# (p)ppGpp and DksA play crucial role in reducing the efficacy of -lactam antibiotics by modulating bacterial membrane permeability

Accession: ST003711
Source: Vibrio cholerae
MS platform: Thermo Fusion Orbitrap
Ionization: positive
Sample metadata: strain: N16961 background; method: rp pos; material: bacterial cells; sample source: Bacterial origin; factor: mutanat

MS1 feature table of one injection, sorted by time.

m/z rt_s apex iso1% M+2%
383.5907 332 1.9e4 - -
227.1754 332 1.8e4 - -
332.1816 332 1.1e4 - -
766.1741 332 7.5e3 - -
403.2552 332 7.0e3 - -
130.0863 332 6.6e3 - -
151.1482 332 6.5e3 - -
403.2177 332 6.1e3 - -
161.0961 332 5.4e3 - -
123.0034 332 5.1e3 - -
520.5675 334 2.4e4 - -
185.1536 334 2.0e4 - -
348.1765 334 1.8e4 - -
318.1660 334 1.6e4 - -
330.2025 334 1.6e4 - -
135.0233 334 8.2e3 - -
145.0496 334 4.9e3 - -
163.1482 334 4.6e3 - -
195.1743 336 1.7e4 - -
732.2588 336 1.2e4 - -
163.1118 336 6.7e3 - -
357.2134 336 6.5e3 - -
76.0395 336 5.6e3 - -
384.7724 338 1.8e4 37 -
376.1714 338 1.3e4 - -
256.8506 338 1.0e4 - -
196.0039 339 2.0e4 - -
231.0435 339 1.3e4 - -
243.1829 339 1.3e4 - -
199.1329 339 5.6e3 - -
205.1224 339 4.7e3 - -
187.0713 339 3.9e3 - -
136.0749 341 1.2e4 - -
710.3534 343 3.9e4 67 -
171.0629 343 1.7e4 - -
156.1464 343 6.4e3 - -
505.2406 345 1.5e4 - -
529.2654 345 1.5e4 - -
113.0598 345 1.4e4 - -
505.2295 345 9.2e3 - -
139.0503 345 3.8e3 - -
407.5349 346 2.6e4 - -
814.0624 346 2.1e4 - -
438.5203 346 1.5e4 - -
343.1982 346 9.5e3 - -
430.5314 346 6.8e3 - -
181.0843 346 4.1e3 - -
513.3034 346 4.0e3 - -
227.1643 346 3.8e3 - -
300.1986 348 1.6e4 - -
502.2985 348 6.7e3 - -
509.2879 348 6.4e3 - -
181.0019 348 3.5e3 - -
314.2075 350 3.5e4 - -
483.7318 350 2.6e4 - -
417.2347 350 1.0e4 - -
394.3470 350 5.1e3 - -
474.2560 352 2.8e4 - -
371.7183 352 2.6e4 66 -
102.0915 352 2.2e4 - -
460.2403 352 1.6e4 - -
359.2654 352 1.4e4 - -
372.8840 352 1.3e4 - -
180.1363 352 8.4e3 - -
469.0992 352 5.0e3 - -
251.2007 352 3.6e3 - -
566.8144 354 3.0e4 69 -
162.9914 354 2.9e4 - -
750.3473 354 1.5e4 - -
473.2719 354 1.4e4 - -
286.1762 354 9.7e3 - -
128.0707 354 7.5e3 - -
284.9286 354 7.1e3 - -
161.9814 354 5.2e3 - -
108.0809 354 4.1e3 - -
257.1359 354 3.2e3 - -
180.1019 355 3.3e4 - -
181.9872 355 1.1e4 - -
482.5626 355 8.1e3 - -
241.2049 355 6.6e3 - -
115.0387 355 5.6e3 - -
299.0794 355 4.1e3 - -
71.0493 357 6.1e3 - -
313.2738 357 6.0e3 - -
250.2013 357 4.4e3 - -
125.1326 357 4.3e3 - -
185.0808 359 3.1e4 15 -
205.0859 359 1.2e4 - -
431.2501 359 8.4e3 - -
217.1071 359 6.7e3 - -
193.1201 359 5.7e3 - -
185.0057 359 4.6e3 - -
344.1816 361 1.1e4 - -
330.2025 361 9.0e3 - -
486.5907 361 8.8e3 - -
434.7801 361 8.4e3 - -
73.0286 361 6.6e3 - -
249.1850 361 4.5e3 - -
165.9255 361 4.4e3 - -
126.0551 361 4.1e3 - -
302.1445 361 3.9e3 - -
220.1777 361 3.5e3 - -
112.0758 361 3.4e3 - -
387.0963 361 3.1e3 - -
207.0628 362 2.9e4 - -
445.2533 362 2.8e4 - -
372.1058 362 1.2e4 - -
300.1377 362 1.2e4 - -
141.0909 362 1.1e4 - -
447.2451 362 9.4e3 - -
374.2286 362 7.4e3 - -
211.2057 362 4.9e3 - -
81.0530 362 4.0e3 - -
185.0808 364 3.8e4 12 -
261.1445 364 2.4e4 - -
241.2162 364 1.9e4 - -
365.6252 364 5.1e3 - -
129.0544 364 5.1e3 - -
229.2162 364 4.7e3 - -
227.2370 364 4.7e3 - -
411.0208 364 4.5e3 - -
149.0961 364 4.1e3 - -
255.2682 364 3.7e3 - -
293.2882 364 3.4e3 - -
305.1571 366 3.3e4 - -
368.1792 366 3.2e4 - -
283.1752 366 2.8e4 - -
243.1340 366 1.4e4 - -
359.8855 366 9.3e3 46 -
280.9936 366 6.6e3 - -
159.0652 366 4.9e3 - -
104.0707 366 4.2e3 - -
168.0080 366 3.7e3 - -
486.9250 368 1.1e4 - -
150.0059 368 4.7e3 - -
235.2462 368 4.3e3 - -
236.2091 368 3.9e3 - -
300.1986 369 3.6e4 36 -
177.1638 369 9.4e3 - -
375.0951 369 4.4e3 - -
553.2791 369 3.7e3 - -
380.2181 371 1.4e4 - -
86.0602 371 6.0e3 - -
125.1326 371 4.1e3 - -
227.1643 371 4.0e3 - -
167.0681 371 3.8e3 - -
332.2796 371 3.2e3 - -
359.2290 373 2.2e4 - -
153.0339 373 2.0e4 - -
512.2708 373 1.8e4 70 -
401.2191 373 1.4e4 42 -
360.2382 373 1.3e4 - -
175.1329 373 5.8e3 - -
537.6005 373 5.8e3 - -
341.2665 373 4.2e3 - -
215.0663 373 3.8e3 - -
346.2337 375 2.0e4 - -
149.1325 375 6.1e3 - -
136.0758 375 4.7e3 - -
205.1223 375 4.3e3 - -
239.0890 375 4.1e3 - -
138.0550 377 1.5e4 - -
373.0379 377 1.4e4 - -
435.2459 377 1.1e4 - -
421.2789 377 1.0e4 - -
130.9653 377 9.5e3 - -
215.0890 377 6.9e3 - -
159.1380 377 4.8e3 - -
109.1013 378 3.3e4 - -
417.2345 378 3.3e4 - -
456.2819 378 1.3e4 - -
338.6887 378 1.3e4 - -
289.1217 378 7.6e3 - -
225.1851 378 6.0e3 - -
248.9674 378 5.8e3 - -
223.0947 378 4.0e3 - -
197.1161 378 3.6e3 - -
159.1017 378 3.4e3 - -
429.2345 380 4.1e4 18 -
115.0755 380 2.6e4 - -
389.2396 380 2.2e4 - -
446.5520 380 2.2e4 - -
198.9849 380 1.9e4 - -
141.0910 380 1.2e4 - -
209.1537 380 7.4e3 - -
271.1711 380 6.8e3 - -
317.1870 380 6.3e3 - -
432.0261 380 5.1e3 - -
595.8305 380 4.9e3 101 -
244.8861 380 4.3e3 - -
108.0809 380 4.2e3 - -
181.0847 380 4.0e3 - -
455.4073 382 6.4e3 - -
282.2793 382 5.0e3 - -
237.1852 382 4.0e3 - -
172.1413 382 3.9e3 - -
502.2873 384 2.2e4 - -
507.2124 384 2.2e4 - -
429.2708 384 8.1e3 - -
161.9814 384 5.5e3 - -
